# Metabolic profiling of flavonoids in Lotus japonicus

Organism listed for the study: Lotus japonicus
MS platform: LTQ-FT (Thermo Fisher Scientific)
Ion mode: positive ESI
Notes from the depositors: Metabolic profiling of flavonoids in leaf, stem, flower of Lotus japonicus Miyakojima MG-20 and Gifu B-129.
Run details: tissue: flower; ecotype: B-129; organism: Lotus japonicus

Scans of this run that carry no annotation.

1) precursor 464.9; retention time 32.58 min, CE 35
strong (>30%): 303.1

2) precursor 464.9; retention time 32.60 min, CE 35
strong (>30%): 303.1
weak (<5%): 304.1

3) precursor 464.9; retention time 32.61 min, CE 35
strong (>30%): 303.1

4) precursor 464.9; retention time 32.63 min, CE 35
strong (>30%): 303.1

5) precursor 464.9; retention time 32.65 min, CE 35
strong (>30%): 303.1

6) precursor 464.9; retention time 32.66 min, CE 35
strong (>30%): 303.1
weak (<5%): 304.1

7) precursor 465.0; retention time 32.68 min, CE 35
strong (>30%): 303.1
weak (<5%): 304.2

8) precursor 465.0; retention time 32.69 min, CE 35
strong (>30%): 303.1
weak (<5%): 304.2

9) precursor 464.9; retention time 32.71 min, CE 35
strong (>30%): 303.1
weak (<5%): 304.1

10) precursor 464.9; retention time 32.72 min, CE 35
strong (>30%): 303.1

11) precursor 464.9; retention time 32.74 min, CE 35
strong (>30%): 303.1

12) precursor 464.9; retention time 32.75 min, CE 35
strong (>30%): 303.1
